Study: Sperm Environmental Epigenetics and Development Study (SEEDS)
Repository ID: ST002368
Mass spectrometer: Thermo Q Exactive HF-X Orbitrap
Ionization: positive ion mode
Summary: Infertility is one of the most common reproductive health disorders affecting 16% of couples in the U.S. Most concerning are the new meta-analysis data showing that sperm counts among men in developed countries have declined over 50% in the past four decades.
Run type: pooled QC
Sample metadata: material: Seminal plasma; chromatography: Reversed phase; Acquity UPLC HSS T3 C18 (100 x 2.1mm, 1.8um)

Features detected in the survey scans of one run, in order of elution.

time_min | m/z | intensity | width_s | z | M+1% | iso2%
15.05 | 95.0856 | 3.2e6 | 6 | - | - | -
15.05 | 94.0414 | 3.0e6 | 6 | - | - | -
15.05 | 235.1694 | 2.7e6 | 6 | - | - | -
15.05 | 93.0700 | 2.7e6 | 6 | - | - | -
15.05 | 109.1013 | 2.4e6 | 6 | - | - | -
15.05 | 263.2003 | 2.3e6 | 7 | - | - | -
15.05 | 81.0700 | 2.0e6 | 6 | - | - | -
15.05 | 249.1844 | 1.9e6 | 4 | - | - | -
15.05 | 339.2894 | 1.3e6 | 5 | - | - | -
15.05 | 265.2525 | 1.3e6 | 5 | - | - | -
15.05 | 167.1068 | 1.2e6 | 9 | - | - | -
15.05 | 163.1118 | 1.2e6 | 7 | - | - | -
15.05 | 109.0649 | 1.2e6 | 7 | - | - | -
15.07 | 539.3466 | 4.2e6 | 4 | - | - | -
15.07 | 319.2243 | 4.2e6 | 9 | 1 | 19 | -
15.07 | 79.0754 | 2.5e6 | 429 | - | - | -
15.07 | 307.2243 | 1.4e6 | 5 | - | - | -
15.09 | 425.2146 | 1.5e7 | 4 | - | - | -
15.09 | 395.2769 | 1.0e7 | 12 | 1 | 21 | -
15.09 | 355.2843 | 3.4e6 | 7 | 1 | 23 | -
15.12 | 369.3515 | 6.6e6 | 31 | - | - | -
15.12 | 311.2191 | 1.8e6 | 6 | - | - | -
15.12 | 297.2424 | 1.3e6 | 7 | - | - | -
15.12 | 227.2006 | 8.2e5 | 16 | - | - | -
15.14 | 321.2399 | 2.8e6 | 12 | - | - | -
15.17 | 305.2468 | 2.9e6 | 6 | - | - | -
15.17 | 283.2243 | 2.1e6 | 7 | - | - | -
15.17 | 400.3785 | 1.3e6 | 5 | - | - | -
15.19 | 413.2466 | 2.4e6 | 5 | - | - | -
15.24 | 199.0112 | 1.3e7 | 12 | - | - | -
15.24 | 122.9749 | 1.2e7 | 12 | - | - | -
15.24 | 121.9873 | 8.9e6 | 174 | - | - | -
15.24 | 228.2323 | 1.8e6 | 6 | - | - | -
15.24 | 307.2243 | 1.4e6 | 20 | - | - | -
15.24 | 511.2833 | 1.0e6 | 32 | - | - | -
15.24 | 186.9820 | 8.5e5 | 165 | - | - | -
15.27 | 134.1176 | 2.7e7 | 12 | - | - | -
15.27 | 168.9804 | 2.4e7 | 12 | - | - | -
15.27 | 73.0648 | 1.4e7 | 12 | - | - | -
15.27 | 75.0441 | 1.2e7 | 60 | - | - | -
15.27 | 129.0303 | 1.2e7 | 6 | - | - | -
15.27 | 283.2243 | 3.2e6 | 6 | - | - | -
15.27 | 80.9479 | 2.5e6 | 159 | - | - | -
15.27 | 370.3549 | 1.8e6 | 31 | - | - | -
15.30 | 132.9584 | 9.8e6 | 34 | - | - | -
15.30 | 759.8642 | 1.7e6 | 58 | 2 | 91 | -
15.30 | 759.3669 | 8.7e5 | 71 | - | - | -
15.32 | 502.2931 | 6.9e6 | 5 | - | - | -
15.32 | 327.2504 | 1.7e6 | 8 | - | - | -
15.32 | 309.2398 | 1.0e6 | 14 | - | - | -
15.35 | 331.2241 | 2.4e6 | 6 | - | - | -
15.40 | 293.2085 | 1.8e6 | 6 | - | - | -
15.43 | 168.9804 | 2.5e7 | 15 | - | - | -
15.43 | 151.0054 | 1.9e7 | 23 | - | - | -
15.43 | 118.9791 | 1.4e7 | 15 | - | - | -
15.43 | 129.0303 | 1.3e7 | 15 | - | - | -
15.43 | 122.9750 | 1.2e7 | 24 | - | - | -
15.43 | 199.0112 | 1.2e7 | 26 | - | - | -
15.43 | 99.0805 | 1.2e7 | 49 | - | - | -
15.43 | 121.9873 | 9.1e6 | 26 | - | - | -
15.43 | 321.2399 | 8.1e6 | 11 | 1 | 20 | -
15.43 | 323.2556 | 4.4e6 | 8 | - | - | -
15.43 | 375.2505 | 3.0e6 | 6 | - | - | -
15.43 | 228.2322 | 2.1e6 | 8 | - | - | -
15.43 | 283.2631 | 1.3e6 | 11 | - | - | -
15.43 | 299.2580 | 8.6e5 | 8 | - | - | -
15.46 | 419.2769 | 3.4e6 | 6 | - | - | -
15.51 | 387.2054 | 7.2e6 | 4 | - | - | -
15.51 | 95.0856 | 3.3e6 | 6 | - | - | -
15.51 | 507.3297 | 2.7e6 | 6 | - | - | -
15.51 | 463.3031 | 2.7e6 | 8 | - | - | -
15.51 | 357.2166 | 2.4e6 | 8 | - | - | -
15.51 | 109.1013 | 2.1e6 | 7 | - | - | -
15.53 | 313.2737 | 4.2e6 | 6 | - | - | -
15.53 | 551.3562 | 2.3e6 | 6 | - | - | -
15.56 | 119.0857 | 9.1e6 | 7 | - | - | -
15.56 | 297.2400 | 3.8e6 | 6 | - | - | -
15.56 | 91.0543 | 2.9e6 | 6 | - | - | -
15.56 | 595.3823 | 1.4e6 | 7 | - | - | -
15.56 | 758.8665 | 1.1e6 | 89 | - | - | -
15.58 | 73.0648 | 1.7e7 | 26 | - | - | -
15.58 | 75.0441 | 1.4e7 | 26 | - | - | -
15.58 | 107.0493 | 3.6e6 | 47 | - | - | -
15.61 | 172.9789 | 1.1e6 | 31 | - | - | -
15.63 | 425.1096 | 1.2e6 | 14 | - | - | -
15.66 | 267.6469 | 2.3e7 | 4 | - | - | -
15.66 | 275.6331 | 1.5e7 | 4 | - | - | -
15.66 | 104.1071 | 1.4e7 | 7 | - | - | -
15.66 | 184.0735 | 4.3e6 | 4 | - | - | -
15.66 | 368.4252 | 8.9e5 | 12 | - | - | -
15.68 | 313.2737 | 1.1e7 | 4 | - | - | -
15.68 | 311.2555 | 1.7e6 | 11 | - | - | -
15.71 | 101.0962 | 1.4e7 | 32 | - | - | -
15.71 | 167.9828 | 1.1e7 | 40 | - | - | -
15.71 | 297.2400 | 5.3e6 | 7 | - | - | -
15.71 | 339.2894 | 4.7e6 | 5 | - | - | -
15.73 | 149.0123 | 2.7e7 | 22 | - | - | -
15.73 | 341.2662 | 4.8e6 | 9 | - | - | -
15.79 | 168.9804 | 2.5e7 | 13 | - | - | -
15.79 | 73.0648 | 1.7e7 | 29 | - | - | -
15.79 | 553.4596 | 2.7e6 | 25 | 1 | 36 | -
15.79 | 473.3453 | 1.8e6 | 8 | - | - | -
15.81 | 351.2505 | 9.2e5 | 9 | - | - | -
15.84 | 523.3593 | 4.8e6 | 5 | - | - | -
15.92 | 151.0053 | 1.7e7 | 22 | - | - | -
15.92 | 122.9749 | 1.3e7 | 26 | - | - | -
15.92 | 429.2612 | 2.0e6 | 8 | - | - | -
15.97 | 510.3557 | 2.8e6 | 6 | - | - | -
15.97 | 309.2762 | 8.8e5 | 11 | - | - | -
16.00 | 167.9828 | 1.7e7 | 20 | - | - | -
16.00 | 468.3086 | 2.3e6 | 6 | - | - | -
16.05 | 427.3028 | 2.5e7 | 4 | - | - | -
16.05 | 433.2092 | 1.1e7 | 4 | - | - | -
16.05 | 337.2710 | 9.8e6 | 4 | - | - | -
16.05 | 95.0855 | 4.2e6 | 6 | - | - | -
16.05 | 378.3341 | 3.8e6 | 4 | - | - | -
16.05 | 81.0699 | 1.6e6 | 6 | - | - | -
16.05 | 757.8671 | 9.0e5 | 127 | - | - | -
16.07 | 415.2365 | 3.4e6 | 13 | - | - | -
16.07 | 335.2554 | 2.8e6 | 9 | - | - | -
16.07 | 311.2554 | 2.0e6 | 6 | - | - | -
16.09 | 168.9803 | 2.6e7 | 12 | - | - | -
16.09 | 199.0111 | 1.4e7 | 25 | - | - | -
16.09 | 157.0837 | 8.8e6 | 59 | - | - | -
16.09 | 355.2817 | 2.1e6 | 6 | - | - | -
16.09 | 399.3081 | 1.9e6 | 7 | - | - | -
16.09 | 435.3055 | 1.4e6 | 33 | 2 | 58 | -
16.12 | 129.0303 | 1.9e7 | 26 | - | - | -
16.12 | 415.2219 | 2.5e6 | 13 | - | - | -
16.15 | 482.3241 | 4.0e6 | 4 | - | - | -
16.17 | 109.1012 | 2.6e7 | 4 | - | - | -
16.17 | 523.3826 | 2.5e7 | 4 | - | - | -
16.17 | 221.2263 | 2.0e7 | 4 | - | - | -
16.17 | 81.0699 | 1.4e7 | 4 | - | - | -
16.17 | 78.3169 | 1.4e7 | 4 | - | - | -
16.17 | 393.2397 | 1.3e7 | 4 | - | - | -
16.17 | 123.1169 | 1.3e7 | 4 | - | - | -
16.17 | 272.2663 | 9.4e6 | 4 | - | - | -
16.17 | 407.2747 | 7.4e6 | 9 | - | - | -
16.17 | 137.1326 | 6.9e6 | 4 | - | - | -
16.17 | 88.5657 | 6.1e6 | 4 | - | - | -
16.17 | 337.2919 | 5.8e6 | 4 | - | - | -
16.17 | 83.0855 | 3.6e6 | 4 | - | - | -
16.17 | 458.2330 | 3.0e6 | 4 | - | - | -
16.17 | 452.3137 | 3.0e6 | 7 | - | - | -
16.17 | 155.0104 | 2.9e6 | 4 | - | - | -
16.17 | 98.9842 | 2.7e6 | 6 | - | - | -
16.17 | 94.0414 | 2.6e6 | 4 | - | - | -
16.17 | 352.8485 | 2.1e6 | 7 | - | - | -
16.17 | 601.4441 | 1.6e6 | 9 | - | - | -
16.17 | 434.3052 | 1.6e6 | 25 | 2 | 44 | -
16.17 | 600.9451 | 1.2e6 | 9 | - | - | -
16.19 | 348.3106 | 2.3e7 | 4 | - | - | -
16.19 | 350.2578 | 1.2e7 | 4 | 2 | 46 | -
16.19 | 431.2089 | 7.4e6 | 5 | - | - | -
16.19 | 369.2400 | 6.0e6 | 4 | - | - | -
16.19 | 88.5665 | 3.5e6 | 4 | - | - | -
16.19 | 787.6691 | 3.4e6 | 4 | - | - | -
16.19 | 184.0734 | 2.9e6 | 5 | - | - | -
16.19 | 599.4441 | 1.9e6 | 4 | - | - | -
16.19 | 411.2244 | 1.7e6 | 10 | - | - | -
16.19 | 156.0996 | 1.6e6 | 5 | - | - | -
16.19 | 399.2592 | 1.5e6 | 10 | - | - | -
16.19 | 385.2033 | 1.3e6 | 10 | - | - | -
16.19 | 387.2038 | 1.1e6 | 4 | - | - | -
16.29 | 341.3048 | 8.8e6 | 7 | - | - | -
16.29 | 835.6671 | 1.9e6 | 9 | 1 | 51 | -
16.31 | 235.1693 | 1.1e6 | 8 | - | - | -
16.34 | 329.1757 | 8.8e5 | 8 | - | - | -
16.39 | 199.0111 | 1.5e7 | 12 | - | - | -
16.39 | 122.9749 | 1.4e7 | 12 | - | - | -
16.39 | 550.6290 | 1.3e7 | 5 | - | - | -
16.39 | 357.2997 | 9.1e6 | 6 | 1 | 22 | -
16.39 | 339.2892 | 8.4e6 | 6 | 1 | 19 | -
16.39 | 265.2524 | 6.8e6 | 6 | - | - | -
16.39 | 509.3438 | 5.1e6 | 5 | - | - | -
16.39 | 247.2420 | 2.2e6 | 8 | - | - | -
16.39 | 413.2195 | 2.2e6 | 5 | - | - | -
16.44 | 101.0961 | 2.6e7 | 45 | - | - | -
16.49 | 151.0053 | 1.7e7 | 12 | - | - | -
16.49 | 337.2711 | 3.9e6 | 5 | - | - | -
16.51 | 122.9749 | 1.6e7 | 10 | - | - | -
16.51 | 667.5279 | 1.1e6 | 15 | - | - | -
16.51 | 166.9806 | 8.4e5 | 26 | - | - | -
16.54 | 577.5195 | 4.5e6 | 14 | 1 | 37 | -
16.54 | 156.0997 | 3.1e6 | 7 | - | - | -
16.54 | 80.9479 | 2.9e6 | 24 | - | - | -
16.54 | 236.0715 | 8.8e5 | 21 | - | - | -
16.56 | 455.3342 | 2.6e7 | 6 | - | - | -
16.56 | 228.1958 | 1.2e7 | 6 | - | - | -
16.59 | 95.3225 | 6.0e6 | 6 | - | - | -
16.61 | 379.2819 | 2.6e6 | 9 | - | - | -
16.61 | 337.2711 | 2.3e6 | 4 | - | - | -
16.64 | 122.9851 | 2.9e6 | 30 | - | - | -
16.64 | 425.3027 | 2.8e6 | 7 | - | - | -
16.69 | 299.2942 | 2.5e7 | 9 | - | - | -
16.69 | 369.2998 | 2.2e7 | 9 | - | - | -
16.69 | 387.2749 | 1.6e7 | 9 | 2 | 43 | -
16.69 | 95.0855 | 1.3e7 | 6 | - | - | -
16.69 | 249.2575 | 1.2e7 | 9 | - | - | -
